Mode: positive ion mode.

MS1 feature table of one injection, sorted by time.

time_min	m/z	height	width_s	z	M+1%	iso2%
8.89	102.130	4.1e0	8	-	-	-
8.89	282.225	3.0e0	3	-	-	-
8.90	102.511	3.0e0	2	-	-	-
8.91	159.971	1.7e1	4	-	-	-
8.91	140.997	1.3e1	4	-	-	-
8.91	100.966	5.1e0	4	-	-	-
8.91	101.508	4.1e0	5	-	-	-
8.92	108.969	3.0e0	4	-	-	-
8.93	112.961	1.0e1	3	-	-	-
8.93	101.007	7.0e0	4	-	-	-
8.94	116.978	3.0e0	2	-	-	-
8.95	115.969	2.0e1	9	-	-	-
8.96	164.002	3.0e0	3	-	-	-
8.96	111.984	2.1e1	10	-	-	-
8.96	236.943	9.1e0	4	-	-	-
8.98	158.002	1.8e1	5	-	-	-
8.98	101.072	7.1e0	4	-	-	-
8.99	111.989	1.8e1	4	-	-	-
8.99	100.010	9.1e0	8	-	-	-
8.99	126.956	5.1e0	5	-	-	-
9.00	169.981	2.1e1	4	-	-	-
9.00	145.936	1.5e1	5	-	-	-
9.01	141.960	3.6e1	4	-	-	-
9.01	113.024	1.1e1	5	-	-	-
9.01	139.994	1.7e1	4	-	-	-
9.02	281.108	2.2e1	6	-	-	-
9.02	131.967	4.1e0	2	-	-	-
9.02	127.043	4.1e0	5	-	-	-
9.04	369.169	1.6e1	5	-	-	-
9.04	130.009	9.4e0	5	-	-	-
9.05	467.230	1.4e1	7	-	-	-
9.05	366.044	9.1e0	5	-	-	-
9.05	145.962	9.1e0	7	-	-	-
9.05	235.003	5.0e0	6	-	-	-
9.06	145.939	1.7e1	5	-	-	-
9.06	102.090	6.1e0	3	-	-	-
9.06	153.122	3.0e0	3	-	-	-
9.07	141.963	4.4e1	3	-	-	-
9.07	425.141	1.8e1	6	-	-	-
9.07	182.977	1.7e1	6	-	-	-
9.07	114.970	1.1e1	4	-	-	-
9.07	434.252	6.1e0	5	-	-	-
9.07	199.987	9.1e0	4	-	-	-
9.08	101.007	4.1e0	11	-	-	-
9.09	143.964	1.7e1	5	-	-	-
9.09	117.960	1.0e1	5	-	-	-
9.09	430.228	5.1e0	6	-	-	-
9.09	146.978	4.1e0	5	-	-	-
9.11	288.283	1.4e1	5	-	-	-
9.11	156.963	1.2e1	5	-	-	-
9.12	111.984	2.2e1	10	-	-	-
9.12	260.889	3.0e0	3	-	-	-
9.12	404.201	2.4e1	3	-	-	-
9.12	112.523	8.1e0	4	-	-	-
9.12	163.084	5.1e0	4	-	-	-
9.12	201.977	4.1e0	5	-	-	-
9.12	114.014	4.1e0	4	-	-	-
9.14	286.911	6.0e0	2	-	-	-
9.15	143.961	1.6e1	3	-	-	-
9.15	117.938	6.1e0	4	-	-	-
9.15	102.090	4.1e0	4	-	-	-
9.16	159.971	1.4e1	6	-	-	-
9.16	102.507	5.1e0	5	-	-	-
9.17	111.519	1.6e1	3	-	-	-
9.17	222.054	4.1e0	5	-	-	-
9.18	144.980	8.1e0	7	-	-	-
9.18	110.518	5.1e0	5	-	-	-
9.19	433.238	3.7e1	4	-	-	-
9.19	149.025	7.1e0	9	-	-	-
9.20	158.003	1.8e1	4	-	-	-
9.20	112.958	1.5e1	7	-	-	-
9.21	100.510	2.6e1	12	-	-	-
9.21	410.162	1.7e1	4	-	-	-
9.21	274.865	4.1e0	4	-	-	-
9.22	404.206	2.3e1	5	-	-	-
9.23	474.253	3.3e1	8	-	-	-
9.23	171.994	1.8e1	4	-	-	-
9.24	139.988	1.8e1	7	-	-	-
9.24	115.963	1.6e1	5	-	-	-
9.24	140.953	9.3e0	5	-	-	-
9.25	466.225	1.5e1	6	-	-	-
9.25	486.095	1.1e1	5	-	-	-
9.25	108.969	3.0e0	4	-	-	-
9.26	419.231	3.1e1	10	-	-	-
9.26	126.965	1.1e1	4	-	-	-
9.26	293.204	6.1e0	5	-	-	-
9.26	127.044	3.0e0	4	-	-	-
9.26	137.994	3.0e0	4	-	-	-
9.27	184.985	2.2e1	10	-	-	-
9.27	154.987	1.7e1	4	-	-	-
9.27	159.968	1.7e1	5	-	-	-
9.27	171.990	1.1e1	3	-	-	-
9.27	236.948	1.0e1	6	-	-	-
9.28	110.022	2.5e1	6	-	-	-
9.28	112.517	1.1e1	9	-	-	-
9.28	204.966	6.7e0	6	-	-	-
9.29	102.014	5.1e0	5	-	-	-
9.29	140.991	1.1e1	4	-	-	-
9.29	113.015	9.0e0	10	-	-	-
9.30	125.976	8.1e0	6	-	-	-
9.30	124.966	4.1e0	6	-	-	-
9.31	158.000	2.1e1	6	-	-	-
9.31	156.972	1.1e1	4	-	-	-
9.32	111.982	2.3e1	3	-	-	-
9.32	187.959	8.1e0	6	-	-	-
9.32	110.521	4.1e0	4	-	-	-
9.33	159.963	1.2e1	3	-	-	-
9.33	142.996	5.8e0	6	-	-	-
9.33	178.992	4.1e0	5	-	-	-
9.33	291.860	3.0e0	5	-	-	-
9.33	138.981	3.0e0	4	-	-	-
9.34	169.977	1.3e1	3	-	-	-
9.37	154.986	2.0e1	9	-	-	-
9.37	125.962	3.0e0	6	-	-	-
9.38	111.520	1.9e1	11	-	-	-
9.38	100.963	4.1e0	4	-	-	-
9.39	140.996	1.1e1	5	-	-	-
9.39	109.024	3.0e0	5	-	-	-
9.40	199.986	5.1e0	5	-	-	-
9.41	169.979	1.7e1	5	-	-	-
9.41	130.008	6.1e0	5	-	-	-
9.42	182.980	1.5e1	5	-	-	-
9.45	165.985	1.1e1	4	-	-	-
9.45	100.015	1.0e1	6	-	-	-
9.45	131.967	5.1e0	5	-	-	-
9.45	213.884	4.1e0	4	-	-	-
9.47	143.962	1.4e1	4	-	-	-
9.47	258.884	1.2e1	3	-	-	-
9.47	109.026	4.1e0	6	-	-	-
9.48	184.979	2.4e1	3	-	-	-
9.48	112.518	1.1e1	7	-	-	-
9.48	140.955	7.1e0	3	-	-	-
9.48	208.950	7.1e0	4	-	-	-
9.48	125.968	3.0e0	3	-	-	-
9.48	282.919	3.0e0	4	-	-	-
9.49	110.520	7.1e0	14	-	-	-
9.50	112.965	1.4e1	4	-	-	-
9.51	158.006	1.9e1	6	-	-	-
9.51	111.521	1.6e1	8	-	-	-
9.51	145.929	1.1e1	4	-	-	-
9.51	111.983	2.2e1	14	-	-	-
9.51	102.132	4.8e0	5	-	-	-
9.53	159.969	1.6e1	7	-	-	-
9.53	144.991	4.6e0	5	-	-	-
9.55	236.939	6.1e0	6	-	-	-
9.56	108.970	3.0e0	3	-	-	-
9.57	113.017	1.1e1	6	-	-	-
9.58	148.971	3.0e0	4	-	-	-
9.60	143.958	2.0e1	10	-	-	-
9.60	156.965	1.3e1	4	-	-	-
9.60	117.935	6.0e0	3	-	-	-
9.60	170.106	3.0e0	4	-	-	-
9.61	260.883	3.0e0	3	-	-	-
9.62	169.985	1.5e1	4	-	-	-
9.65	112.964	8.4e0	3	-	-	-
9.65	182.199	4.1e0	6	-	-	-
9.66	158.010	1.6e1	4	-	-	-
9.66	453.788	3.0e0	4	-	-	-
9.67	159.970	1.8e1	5	-	-	-
9.67	114.974	1.2e1	6	-	-	-
9.67	139.990	2.2e1	9	-	-	-
9.69	158.003	1.3e1	5	-	-	-
9.69	171.990	1.1e1	3	-	-	-
9.70	117.932	5.1e0	6	-	-	-
9.70	954.054	3.0e0	3	-	-	-
9.72	113.020	6.4e0	5	-	-	-
9.72	110.524	4.1e0	14	-	-	-
9.73	293.214	8.1e0	4	-	-	-
9.73	100.957	5.1e0	5	-	-	-
9.74	100.008	7.1e0	3	-	-	-
9.74	124.963	5.1e0	6	-	-	-
9.75	117.965	1.1e1	6	-	-	-
9.76	130.005	7.1e0	3	-	-	-
9.77	113.014	1.4e1	5	-	-	-
9.77	140.984	1.3e1	4	-	-	-
9.77	138.981	5.4e0	9	-	-	-
9.78	139.990	2.0e1	3	-	-	-
9.78	159.965	1.4e1	6	-	-	-
9.79	195.911	4.1e0	3	-	-	-
9.81	183.080	1.2e1	6	-	-	-
9.85	114.082	6.1e0	4	-	-	-
9.85	201.969	4.1e0	3	-	-	-
9.87	111.520	1.9e1	16	-	-	-
9.88	140.997	1.2e1	4	-	-	-
9.88	114.976	1.2e1	4	-	-	-
9.88	165.984	9.7e0	6	-	-	-
9.89	115.968	2.4e1	5	-	-	-
9.89	143.961	1.7e1	3	-	-	-
9.89	223.988	7.9e0	4	-	-	-
9.90	145.929	1.0e1	7	-	-	-
9.90	101.075	8.0e0	7	-	-	-
9.93	126.964	9.1e0	8	-	-	-
9.94	114.080	5.1e0	4	-	-	-
9.96	100.011	1.0e1	10	-	-	-
9.97	112.961	1.5e1	5	-	-	-
9.97	159.971	1.2e1	5	-	-	-
9.97	183.086	6.1e0	5	-	-	-
9.98	139.991	2.5e1	7	-	-	-
9.98	184.990	2.1e1	3	-	-	-
9.99	111.984	1.5e1	6	-	-	-
9.99	130.008	1.4e1	10	-	-	-
9.99	101.508	8.1e0	9	-	-	-
10.00	143.962	1.6e1	4	-	-	-
10.00	110.520	6.1e0	5	-	-	-
10.01	159.968	1.4e1	6	-	-	-
10.02	102.505	4.1e0	4	-	-	-
10.03	158.006	1.8e1	5	-	-	-
10.03	953.501	4.1e0	5	-	-	-
10.04	111.976	1.1e1	4	-	-	-
10.04	303.889	9.1e0	7	-	-	-
10.04	337.252	8.1e0	2	-	-	-
10.04	110.524	5.1e0	4	-	-	-
10.04	100.956	3.0e0	4	-	-	-
10.05	115.965	1.5e1	3	-	-	-
10.06	258.881	1.3e1	6	-	-	-
10.06	113.018	1.2e1	6	-	-	-
10.06	130.013	8.1e0	4	-	-	-
10.06	143.039	4.1e0	3	-	-	-
10.07	140.993	1.4e1	5	-	-	-
10.07	117.961	1.0e1	6	-	-	-
10.08	131.960	3.0e0	6	-	-	-
10.10	953.288	3.0e0	3	-	-	-
10.11	112.519	1.4e1	10	-	-	-
10.11	127.974	5.1e0	5	-	-	-
10.11	242.895	3.0e0	5	-	-	-
10.11	262.864	3.0e0	4	-	-	-
10.13	101.011	9.1e0	2	-	-	-
10.13	204.970	3.0e0	4	-	-	-
10.14	346.294	1.4e1	3	-	-	-
10.14	199.990	7.1e0	4	-	-	-
10.14	155.983	5.1e0	4	-	-	-
10.16	171.151	7.1e0	4	-	-	-
10.16	102.129	5.1e0	8	-	-	-
10.17	186.958	4.3e1	4	-	-	-
10.17	702.317	4.1e0	3	-	-	-
10.18	145.935	1.4e1	4	-	-	-
10.18	366.654	1.1e1	5	-	-	-
10.19	159.967	1.2e1	4	-	-	-
10.20	368.151	1.9e1	4	-	-	-
10.20	223.999	7.1e0	4	-	-	-
10.20	102.005	3.0e0	6	-	-	-
10.21	497.318	4.3e1	9	-	-	-
10.21	498.332	2.1e1	6	-	-	-
10.21	199.992	7.5e0	3	-	-	-
10.21	101.509	5.1e0	4	-	-	-
10.21	953.078	4.1e0	6	-	-	-
10.22	113.019	1.0e1	7	-	-	-
10.22	130.011	9.2e0	6	-	-	-
10.22	140.958	8.6e0	4	-	-	-
10.22	571.234	1.0e1	4	-	-	-
10.22	101.506	6.6e0	5	-	-	-
10.22	661.366	6.1e0	4	-	-	-
10.22	781.313	3.0e0	3	-	-	-
10.23	141.960	4.4e1	12	-	-	-
10.23	184.989	1.8e1	3	-	-	-
10.23	660.381	1.7e1	3	-	-	-
10.24	659.365	3.3e1	4	-	-	-
10.24	241.891	2.2e1	7	-	-	-
10.24	154.986	1.4e1	4	-	-	-
10.24	141.000	1.3e1	12	-	-	-
10.24	114.967	6.1e0	5	-	-	-
10.24	101.009	4.1e0	3	-	-	-
10.25	701.351	1.2e1	4	-	-	-
10.25	187.962	6.1e0	7	-	-	-
10.25	149.965	5.1e0	5	-	-	-
10.27	111.117	5.1e0	6	-	-	-
10.27	183.962	4.1e0	6	-	-	-
10.27	258.894	1.1e1	4	-	-	-
10.27	102.133	7.1e0	6	-	-	-
10.27	147.962	7.1e0	4	-	-	-
10.27	101.066	5.1e0	5	-	-	-
10.27	188.966	4.1e0	6	-	-	-
10.28	143.962	2.2e1	9	-	-	-
10.28	309.209	5.1e0	4	-	-	-
10.29	337.246	9.1e0	4	-	-	-
10.30	184.983	2.0e1	5	-	-	-
10.30	100.013	1.0e1	5	-	-	-
10.30	153.990	4.1e0	3	-	-	-
10.31	115.964	1.9e1	14	-	-	-
10.31	335.264	1.9e1	4	-	-	-
10.31	176.963	3.5e0	3	-	-	-
10.32	497.303	2.6e1	3	-	-	-
10.32	100.507	2.3e1	6	-	-	-
10.32	159.967	1.1e1	5	-	-	-
10.33	141.963	3.5e1	2	-	-	-
10.33	615.286	5.1e0	4	-	-	-
10.33	731.302	1.4e1	3	-	-	-
10.33	732.259	6.1e0	4	-	-	-
10.33	114.010	4.1e0	4	-	-	-
10.33	275.891	3.0e0	4	-	-	-
10.34	101.008	6.1e0	6	-	-	-
10.34	110.523	6.1e0	4	-	-	-
10.34	140.956	4.5e0	3	-	-	-
10.35	169.980	2.0e1	7	-	-	-
10.36	139.990	2.9e1	8	-	-	-
10.36	112.515	1.3e1	4	-	-	-
10.36	101.509	6.4e0	7	-	-	-
10.36	165.979	5.1e0	7	-	-	-
10.36	127.962	3.0e0	4	-	-	-
10.37	113.017	1.4e1	8	-	-	-
10.37	191.181	7.1e0	4	-	-	-
10.37	114.083	5.1e0	5	-	-	-
10.38	149.030	5.1e0	2	-	-	-
10.41	700.359	2.8e1	4	-	-	-
10.43	159.959	1.5e1	4	-	-	-
10.43	704.812	1.1e1	5	-	-	-
10.44	262.223	1.0e1	5	-	-	-
10.44	100.016	7.1e0	8	-	-	-
10.44	732.288	2.1e1	5	-	-	-
10.45	140.997	1.3e1	6	-	-	-
10.45	149.953	4.1e0	3	-	-	-
10.46	142.991	6.1e0	3	-	-	-
10.47	145.933	1.3e1	5	-	-	-
10.47	733.265	1.1e1	6	-	-	-
10.48	700.371	3.4e1	7	-	-	-
10.48	705.338	2.4e1	5	-	-	-
10.48	111.982	1.7e1	4	-	-	-
10.48	158.002	1.5e1	6	-	-	-
10.48	223.988	6.1e0	5	-	-	-
10.49	659.370	3.9e1	5	-	-	-
10.49	111.521	2.2e1	14	-	-	-
10.49	367.648	2.1e1	11	-	-	-
10.49	261.225	3.9e1	7	-	-	-
10.50	704.318	1.3e1	5	-	-	-
10.50	110.517	8.1e0	5	-	-	-
10.51	141.961	4.0e1	7	-	-	-
10.51	368.151	3.1e1	7	-	-	-
10.51	313.904	3.0e0	5	-	-	-
10.52	571.236	1.2e1	3	-	-	-
10.53	115.962	2.2e1	6	-	-	-
10.53	112.516	9.1e0	5	-	-	-
10.53	365.641	7.1e0	3	-	-	-
10.53	117.936	5.1e0	4	-	-	-
10.54	732.305	1.2e1	3	-	-	-
10.54	336.255	9.1e0	5	-	-	-
10.55	659.367	3.0e1	3	-	-	-
10.55	701.336	1.3e1	6	-	-	-
10.55	113.014	1.2e1	14	-	-	-
10.55	477.294	3.3e1	4	-	-	-
10.55	182.976	1.8e1	4	-	-	-
10.55	158.004	1.4e1	3	-	-	-
10.56	469.139	6.1e0	6	-	-	-
10.56	410.172	3.0e0	4	-	-	-
10.58	143.963	2.8e1	3	-	-	-
10.58	368.144	1.7e1	4	-	-	-
10.59	492.274	2.2e1	4	-	-	-
10.59	158.001	1.5e1	3	-	-	-
10.59	153.983	1.1e1	3	-	-	-
10.60	186.960	4.3e1	10	-	-	-
10.60	285.124	5.1e0	4	-	-	-
10.60	241.883	1.9e1	7	-	-	-
10.60	453.231	5.1e0	5	-	-	-
10.61	477.283	3.4e1	8	-	-	-
10.61	156.974	7.1e0	5	-	-	-
10.62	335.260	2.8e1	6	-	-	-
10.62	143.958	2.0e1	4	-	-	-
10.62	100.011	8.1e0	11	-	-	-
10.62	144.995	5.1e0	8	-	-	-
10.62	101.507	4.1e0	4	-	-	-
10.63	141.960	4.4e1	6	-	-	-
10.63	139.989	3.2e1	9	-	-	-
10.63	286.625	1.0e1	4	-	-	-
10.63	102.131	8.7e0	4	-	-	-
10.63	102.014	8.1e0	3	-	-	-
10.63	140.962	8.1e0	4	-	-	-
10.63	213.150	4.1e0	6	-	-	-
10.64	186.962	4.1e1	4	-	-	-
10.64	169.973	1.2e1	3	-	-	-
10.64	114.070	3.0e0	3	-	-	-
10.64	310.219	3.0e0	3	-	-	-
10.65	128.950	3.5e1	9	-	-	-
10.65	731.288	2.5e1	4	-	-	-
10.65	112.957	1.1e1	7	-	-	-
10.65	368.644	5.1e0	7	-	-	-
10.66	367.144	2.6e1	4	-	-	-
10.66	515.318	9.1e0	4	-	-	-
10.66	269.189	5.1e0	5	-	-	-
10.66	354.279	2.5e1	5	-	-	-
10.66	130.004	1.0e1	4	-	-	-
10.66	110.524	7.1e0	3	-	-	-
10.66	124.957	4.1e0	4	-	-	-
10.67	130.969	3.6e1	18	-	-	-
10.67	412.206	7.1e0	6	-	-	-
10.67	109.024	4.1e0	4	-	-	-
10.67	178.992	3.0e0	3	-	-	-
10.69	241.890	1.7e1	3	-	-	-
10.69	154.995	1.6e1	5	-	-	-
10.69	368.138	1.1e1	5	-	-	-
10.69	286.120	5.8e0	6	-	-	-
10.69	436.348	3.0e0	4	-	-	-
10.71	143.961	2.3e1	2	-	-	-
10.71	117.967	8.1e0	6	-	-	-
10.71	126.958	8.1e0	4	-	-	-
10.71	163.989	3.0e0	2	-	-	-
10.71	497.315	1.2e1	8	-	-	-
10.71	130.009	9.1e0	5	-	-	-
10.71	114.019	5.1e0	4	-	-	-
10.72	139.988	3.3e1	4	-	-	-
10.72	153.988	9.1e0	5	-	-	-
10.72	110.515	5.1e0	4	-	-	-
